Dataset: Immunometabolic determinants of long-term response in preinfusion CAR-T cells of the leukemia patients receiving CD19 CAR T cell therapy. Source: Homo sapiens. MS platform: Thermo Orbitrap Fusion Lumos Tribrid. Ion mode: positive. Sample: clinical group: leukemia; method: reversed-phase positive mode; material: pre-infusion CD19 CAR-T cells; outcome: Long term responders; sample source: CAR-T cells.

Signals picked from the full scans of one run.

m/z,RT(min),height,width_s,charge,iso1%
548.3013,9.80,2.6e5,4,1,48
581.2431,9.81,1.4e6,3,1,30
680.3476,9.81,1.1e6,3,1,34
682.3631,9.81,8.1e5,3,-,-
178.2848,9.81,7.6e5,3,-,-
767.3797,9.81,4.2e5,2,-,-
702.5365,9.81,2.9e5,6,1,55
972.4804,9.82,8.3e5,2,2,121
137.0820,9.83,1.1e6,3,-,-
335.2946,9.83,7.8e5,3,-,-
140.1181,9.83,5.7e5,10,-,-
269.0995,9.83,3.4e5,12,-,-
166.1338,9.83,2.1e5,4,-,-
576.4108,9.83,1.7e5,8,-,-
658.5102,9.84,3.7e5,7,1,42
374.3030,9.84,2.9e5,3,-,-
178.1340,9.84,1.9e5,26,-,-
166.1086,9.84,1.6e5,4,-,-
615.4877,9.86,1.6e5,6,-,-
570.4578,9.88,7.8e5,6,1,33
578.9386,9.88,3.3e5,6,-,-
653.4413,9.88,2.5e5,5,1,46
670.4678,9.88,2.3e5,7,1,56
614.4839,9.89,4.8e5,6,-,-
526.4315,9.91,9.9e5,7,-,-
578.4369,9.91,5.6e5,6,1,27
176.1057,9.92,3.0e5,21,-,-
124.0916,9.92,2.5e5,6,-,-
270.2515,9.92,2.0e5,13,-,-
464.3583,9.95,5.1e5,3,1,28
239.1492,9.95,1.7e5,8,-,-
137.0821,9.96,1.3e6,18,1,8
482.4053,9.96,1.2e6,6,1,38
394.3527,9.96,1.2e6,6,1,20
130.1589,9.96,9.8e5,37,-,-
512.4678,9.96,5.3e5,4,-,-
527.4349,9.96,2.8e5,7,-,-
355.2824,9.96,2.5e5,6,-,-
399.3081,9.96,1.9e5,7,-,-
443.3343,9.96,1.7e5,5,-,-
114.0661,9.96,1.7e5,95,-,-
837.6807,9.96,1.7e5,11,-,-
421.3523,9.96,1.7e5,5,-,-
157.1335,9.96,1.6e5,77,-,-
166.1086,9.96,1.5e5,11,-,-
174.0900,9.96,1.5e5,31,-,-
313.2739,9.97,6.1e5,4,-,-
127.0865,9.97,6.0e5,126,-,-
350.3266,9.97,5.7e5,6,-,-
195.1232,9.97,4.6e5,20,-,-
242.2480,9.97,4.4e5,3,-,-
139.0740,9.97,3.6e5,5,-,-
377.3262,9.97,3.0e5,5,-,-
208.1192,9.97,2.8e5,5,-,-
247.1302,9.97,1.7e5,3,-,-
333.3000,9.97,1.7e5,6,-,-
202.0876,9.97,1.6e5,8,-,-
178.2839,9.97,9.0e5,3,-,-
422.3479,9.97,5.4e5,3,-,-
137.0708,9.97,1.8e5,44,-,-
125.0708,9.98,8.6e5,50,-,-
121.0635,9.98,5.7e5,16,-,-
141.0658,9.98,3.6e5,28,-,-
162.0900,9.98,3.0e5,20,-,-
124.0919,9.98,3.0e5,8,-,-
160.0743,9.98,2.2e5,34,-,-
776.5157,10.01,2.3e5,5,-,-
832.2409,10.01,2.2e5,14,-,-
785.6537,10.01,2.0e5,20,-,-
265.2526,10.01,1.5e5,7,-,-
850.2507,10.02,1.2e6,12,1,82
683.3475,10.02,2.2e5,2,-,-
420.3321,10.02,1.9e5,2,-,-
903.8192,10.02,1.5e5,14,-,-
381.3363,10.03,2.7e5,4,-,-
433.3506,10.03,2.2e5,5,-,-
155.1291,10.04,6.0e5,4,-,-
180.1244,10.04,3.7e5,4,-,-
169.1446,10.04,3.0e5,3,-,-
193.1084,10.05,4.1e5,20,-,-
234.1350,10.05,1.5e5,13,-,-
196.1557,10.06,1.9e5,18,-,-
138.0661,10.07,6.9e5,37,-,-
108.0555,10.07,3.3e5,17,-,-
124.0505,10.07,3.1e5,5,-,-
132.0555,10.07,2.3e5,11,-,-
178.2834,10.08,6.5e5,2,-,-
123.0747,10.08,2.0e5,42,-,-
133.0634,10.08,1.9e5,16,-,-
854.2477,10.09,2.3e5,13,-,-
251.0467,10.09,1.6e5,6,-,-
607.4581,10.09,8.5e5,6,2,52
308.0259,10.09,1.8e5,35,-,-
439.3240,10.09,1.7e5,20,-,-
187.1078,10.09,1.5e5,26,-,-
181.1449,10.10,2.6e5,4,-,-
127.1058,10.11,2.3e5,35,-,-
290.1599,10.11,1.6e5,16,-,-
377.2292,10.11,1.6e5,3,-,-
702.2136,10.12,1.1e6,21,-,-
776.2323,10.12,1.0e6,13,1,74
178.2837,10.12,9.0e5,2,-,-
704.2120,10.12,7.9e5,12,-,-
703.2144,10.12,7.8e5,12,-,-
512.4679,10.12,7.8e5,4,-,-
924.2699,10.12,5.2e5,4,-,-
915.7611,10.12,4.6e5,4,1,78
879.7412,10.12,4.5e5,4,1,62
931.7926,10.12,4.1e5,5,1,58
354.3367,10.12,4.0e5,5,-,-
897.7503,10.12,3.8e5,3,-,-
1072.3065,10.12,3.4e5,4,1,68
631.1926,10.12,3.3e5,7,-,-
975.8195,10.12,3.0e5,3,1,73
744.5538,10.12,2.9e5,5,-,-
780.3878,10.12,2.8e5,5,1,62
1000.2862,10.12,2.6e5,10,-,-
486.4521,10.12,2.6e5,4,-,-
828.5511,10.12,2.4e5,5,-,-
921.8232,10.12,2.2e5,9,-,-
800.6160,10.12,2.2e5,4,-,-
855.4075,10.12,2.0e5,13,-,-
822.7542,10.12,2.0e5,16,-,-
857.7583,10.12,1.8e5,6,-,-
232.1557,10.12,1.8e5,12,-,-
529.4979,10.12,1.8e5,5,-,-
503.1078,10.12,1.8e5,26,-,-
484.4365,10.12,1.7e5,4,-,-
833.2410,10.12,1.6e5,24,-,-
928.2672,10.12,1.6e5,6,-,-
781.5576,10.12,1.5e5,4,-,-
313.2739,10.13,3.9e5,3,-,-
141.0785,10.13,1.5e5,22,-,-
191.0928,10.14,2.7e5,22,-,-
204.0878,10.14,1.6e5,24,-,-
284.2405,10.15,3.5e5,4,-,-
385.3467,10.16,2.5e5,7,-,-
352.3396,10.17,2.6e5,8,-,-
120.0111,10.17,2.5e5,3,-,-
137.0821,10.19,1.1e6,4,-,-
256.2635,10.20,1.3e6,5,1,17
628.4996,10.21,2.2e5,6,-,-
178.2843,10.22,4.8e5,6,-,-
788.6144,10.24,1.3e6,3,-,-
787.6039,10.24,1.1e6,4,-,-
496.4210,10.24,7.1e5,7,1,24
830.7486,10.24,6.6e5,3,-,-
691.5296,10.24,6.6e5,3,1,37
540.4473,10.24,5.8e5,6,1,24
816.7031,10.24,5.1e5,5,-,-
584.4734,10.24,4.5e5,6,1,33
813.6842,10.24,4.3e5,5,-,-
746.5687,10.24,4.2e5,3,1,25
746.6065,10.24,3.9e5,3,1,57
811.6032,10.24,3.5e5,8,-,-
503.1076,10.24,2.2e5,17,-,-
772.5845,10.24,1.9e5,5,-,-
537.1491,10.24,1.9e5,3,-,-
811.6689,10.24,1.8e5,7,-,-
372.3109,10.24,1.8e5,3,-,-
800.6159,10.24,1.7e5,13,-,-
614.6436,10.24,1.6e5,9,-,-
720.5906,10.24,1.6e5,4,-,-
836.6149,10.24,1.5e5,5,-,-
457.3503,10.25,1.6e5,4,-,-
331.2845,10.26,7.6e5,3,-,-
367.2456,10.26,6.9e5,4,-,-
177.0772,10.26,3.1e5,3,-,-
327.2532,10.26,2.2e5,4,-,-
383.2409,10.26,1.8e5,3,-,-
452.3949,10.27,6.1e5,8,-,-
169.1083,10.28,1.1e6,3,-,-
156.0767,10.28,1.1e6,2,-,-
179.1292,10.28,8.2e5,6,-,-
195.0877,10.28,7.5e5,2,-,-
181.1085,10.28,6.7e5,26,-,-
142.0974,10.28,6.0e5,6,-,-
131.0814,10.28,4.6e5,2,-,-
144.0768,10.28,4.6e5,2,-,-
184.1082,10.28,3.9e5,3,-,-
183.1242,10.28,3.9e5,2,-,-
156.1131,10.28,3.6e5,3,-,-
194.1036,10.28,3.6e5,4,-,-
158.0923,10.28,3.4e5,2,-,-
166.1086,10.28,2.8e5,4,-,-
233.1147,10.28,2.6e5,4,-,-
205.1195,10.28,2.5e5,3,-,-
221.1511,10.28,2.3e5,6,-,-
155.0927,10.28,2.3e5,5,-,-
223.1190,10.28,2.0e5,4,-,-
282.2792,10.28,2.0e5,4,-,-
193.1277,10.28,1.9e5,3,-,-
194.0924,10.28,1.9e5,9,-,-
119.0815,10.28,1.8e5,16,-,-
130.0974,10.28,1.7e5,3,-,-
192.0880,10.28,1.7e5,4,-,-
413.3241,10.28,1.6e5,4,-,-
169.0971,10.28,1.6e5,5,-,-
309.1571,10.28,1.5e5,6,-,-
180.1133,10.28,1.5e5,40,-,-
408.3686,10.29,4.2e5,8,-,-
364.3424,10.29,2.2e5,6,-,-
453.3979,10.30,1.6e5,9,-,-
354.3368,10.31,1.1e6,4,1,26
376.3187,10.31,2.5e5,4,-,-
395.3631,10.31,2.2e5,3,-,-
941.7761,10.31,1.5e5,11,-,-
636.4788,10.32,8.8e5,5,2,59
336.3262,10.32,7.0e5,4,1,25
178.2832,10.34,4.8e5,3,-,-
916.7647,10.34,1.6e5,16,-,-
256.2636,10.35,9.8e5,5,1,16
325.2922,10.35,7.1e5,17,1,28
129.0657,10.35,4.9e5,17,-,-
189.1135,10.36,5.9e5,9,-,-
159.0664,10.36,2.6e5,6,-,-
119.0603,10.36,2.4e5,3,-,-
124.0916,10.36,2.3e5,15,-,-
205.1083,10.36,2.3e5,24,-,-
142.1589,10.36,1.9e5,18,-,-
205.1446,10.36,1.8e5,11,-,-
176.1182,10.36,1.7e5,10,-,-
226.1087,10.36,1.7e5,15,-,-
327.0083,10.36,1.6e5,59,-,-
605.5500,10.37,1.6e5,18,-,-
602.5228,10.37,1.6e5,4,-,-
891.7840,10.37,1.5e5,5,-,-
226.1803,10.39,1.2e6,4,1,17
209.1536,10.39,4.9e5,4,-,-
173.1324,10.39,3.1e5,3,-,-
191.1431,10.39,2.4e5,4,-,-
208.1696,10.39,2.3e5,3,-,-
198.1853,10.39,2.3e5,3,-,-
163.1480,10.39,1.9e5,12,-,-
683.3476,10.42,2.7e5,3,1,35
124.0921,10.42,2.5e5,5,-,-
270.2611,10.45,3.7e5,26,-,-
228.1960,10.47,1.1e6,4,-,-
244.1908,10.47,5.2e5,3,-,-
177.1135,10.48,1.5e6,8,1,9
512.4679,10.48,1.3e6,2,1,37
204.1242,10.48,1.3e6,5,1,11
167.1290,10.48,1.1e6,4,-,-
231.1354,10.48,1.1e6,3,-,-
188.0931,10.48,1.1e6,8,-,-
167.0926,10.48,1.0e6,8,-,-
203.1039,10.48,9.7e5,4,-,-
242.1150,10.48,9.6e5,2,-,-
123.0665,10.48,9.5e5,3,-,-
229.1198,10.48,8.6e5,5,-,-
216.1243,10.48,8.2e5,5,-,-
139.0977,10.48,8.2e5,4,-,-
109.0759,10.48,7.8e5,111,-,-
206.1399,10.48,7.7e5,5,-,-
219.1353,10.48,7.6e5,4,-,-
243.1353,10.48,7.6e5,5,-,-
486.4523,10.48,7.0e5,3,-,-
258.1463,10.48,6.9e5,3,-,-
125.0821,10.48,6.9e5,6,-,-
164.0930,10.48,6.9e5,4,-,-
256.1305,10.48,6.7e5,3,-,-
135.0664,10.48,6.4e5,27,-,-
191.1292,10.48,6.4e5,7,-,-
194.1400,10.48,5.9e5,5,-,-
212.2373,10.48,5.7e5,3,-,-
133.0759,10.48,5.6e5,2,-,-
162.1025,10.48,5.5e5,8,-,-
272.1618,10.48,5.5e5,2,-,-
218.1400,10.48,5.5e5,8,-,-
158.0712,10.48,5.5e5,3,-,-
233.1511,10.48,5.5e5,4,-,-
123.0917,10.48,5.4e5,5,-,-
215.1039,10.48,5.4e5,15,-,-
257.1510,10.48,5.3e5,2,-,-
208.1192,10.48,5.3e5,4,-,-
284.2404,10.48,5.2e5,4,-,-
245.1510,10.48,5.2e5,4,-,-
244.1307,10.48,4.8e5,3,-,-
206.1035,10.48,4.7e5,6,-,-
270.1462,10.48,4.6e5,4,-,-
220.1193,10.48,4.5e5,7,-,-
233.1148,10.48,4.3e5,2,-,-
230.1400,10.48,4.3e5,5,-,-
241.1197,10.48,4.2e5,9,-,-
187.0979,10.48,4.1e5,17,-,-
227.1040,10.48,3.9e5,4,-,-
228.1244,10.48,3.8e5,4,-,-
168.0767,10.48,3.8e5,19,-,-
218.1035,10.48,3.8e5,6,-,-
254.1149,10.48,3.7e5,3,-,-
121.0760,10.48,3.6e5,48,-,-
164.0818,10.48,3.5e5,7,-,-
284.1618,10.48,3.5e5,4,-,-
183.1241,10.48,3.5e5,4,-,-
282.1462,10.48,3.5e5,4,-,-
201.1134,10.48,3.3e5,8,-,-
283.1414,10.48,3.3e5,4,-,-
247.1304,10.48,3.3e5,3,-,-
297.1573,10.48,3.3e5,5,-,-
220.1557,10.48,3.3e5,8,-,-
245.1146,10.48,3.2e5,3,-,-
484.4368,10.48,3.2e5,4,-,-
249.1461,10.48,3.2e5,4,-,-
255.1353,10.48,3.1e5,4,-,-
325.1886,10.48,3.1e5,4,-,-
232.1194,10.48,3.1e5,4,-,-
203.1290,10.48,3.1e5,22,-,-
222.0987,10.48,3.0e5,2,-,-
236.1144,10.48,2.9e5,5,-,-
295.1414,10.48,2.9e5,5,-,-
211.1189,10.48,2.8e5,3,-,-
259.1302,10.48,2.8e5,2,-,-
222.1350,10.48,2.8e5,5,-,-
162.0774,10.48,2.7e5,3,-,-
296.1618,10.48,2.7e5,3,-,-
234.1350,10.48,2.7e5,5,-,-
260.1619,10.48,2.5e5,4,-,-
176.1183,10.48,2.5e5,6,-,-
311.1730,10.48,2.4e5,4,-,-
246.1463,10.48,2.4e5,3,-,-
248.1143,10.48,2.4e5,4,-,-
208.1556,10.48,2.4e5,6,-,-
309.1571,10.48,2.3e5,4,-,-
182.0925,10.48,2.3e5,8,-,-
155.0927,10.48,2.3e5,7,-,-
235.1305,10.48,2.3e5,5,-,-
247.1667,10.48,2.2e5,30,-,-
205.1196,10.48,2.2e5,8,-,-
246.1349,10.48,2.2e5,4,-,-
150.0662,10.48,2.1e5,22,-,-
259.1667,10.48,2.0e5,9,-,-
245.2489,10.48,2.0e5,40,-,-
235.1675,10.48,1.9e5,3,-,-
250.1299,10.48,1.9e5,4,-,-
207.0877,10.48,1.9e5,5,-,-
261.1459,10.48,1.9e5,4,-,-
244.1552,10.48,1.8e5,26,-,-
221.1512,10.48,1.7e5,5,-,-
275.1251,10.48,1.7e5,5,-,-
212.0929,10.48,1.7e5,12,-,-
253.1195,10.48,1.7e5,54,-,-
230.1037,10.48,1.7e5,7,-,-
234.0986,10.48,1.7e5,8,-,-
269.1508,10.48,1.6e5,4,-,-
174.0900,10.48,1.5e5,19,-,-
109.1011,10.48,1.5e5,50,-,-
166.0974,10.49,6.1e5,12,-,-
126.0661,10.49,5.3e5,35,-,-
193.1448,10.49,2.7e5,4,-,-
245.2296,10.49,2.5e5,5,-,-
114.0734,10.49,2.4e5,8,-,-
455.3347,10.49,2.3e5,3,-,-
169.1083,10.50,1.1e6,4,-,-
170.0923,10.50,1.0e6,4,-,-
154.0975,10.50,8.6e5,4,-,-
195.0877,10.50,7.1e5,5,-,-
209.1032,10.50,5.6e5,8,-,-
164.1011,10.50,3.5e5,27,-,-
184.1082,10.50,3.3e5,4,-,-
168.1130,10.50,3.1e5,4,-,-
207.1239,10.50,2.2e5,4,-,-
227.2189,10.50,2.0e5,32,-,-
124.0915,10.50,1.9e5,6,-,-
130.1589,10.54,1.5e6,55,-,-
115.1229,10.54,1.1e6,39,-,-
118.1226,10.54,1.0e6,8,-,-
665.4998,10.54,8.4e5,5,2,64
214.2529,10.54,2.4e5,42,-,-
329.1576,10.54,2.3e5,3,-,-
274.1652,10.54,1.5e5,10,-,-
637.3056,10.54,4.7e5,3,1,44
654.3323,10.54,4.0e5,3,1,34
178.2847,10.55,6.1e5,3,-,-
124.0923,10.55,2.1e5,15,-,-
111.0915,10.57,1.5e6,2,-,-
467.3551,10.57,2.2e5,14,-,-
966.6296,10.57,1.9e5,4,-,-
268.2287,10.57,1.7e5,4,-,-
577.5191,10.60,1.2e6,4,1,43
848.7709,10.60,9.3e5,7,1,72
900.8008,10.60,7.8e5,4,1,52
850.7837,10.60,7.2e5,6,1,51
850.2509,10.60,7.0e5,21,1,81
902.8150,10.60,6.0e5,7,1,55
780.3876,10.60,5.9e5,4,-,-
601.5194,10.60,5.7e5,3,-,-
603.5348,10.60,5.4e5,5,1,59
892.7951,10.60,5.4e5,10,1,45
970.8637,10.60,5.1e5,10,1,76
890.7798,10.60,5.1e5,5,1,61
926.8367,10.60,5.1e5,5,1,47
575.5035,10.60,5.0e5,5,-,-
365.3204,10.60,4.9e5,4,-,-
910.8067,10.60,4.8e5,8,1,58
999.2892,10.60,4.7e5,4,-,-
879.7409,10.60,4.6e5,5,1,70
1014.8892,10.60,4.1e5,6,-,-
908.7894,10.60,3.9e5,4,1,62
591.4985,10.60,3.8e5,3,-,-
881.7558,10.60,3.6e5,2,-,-
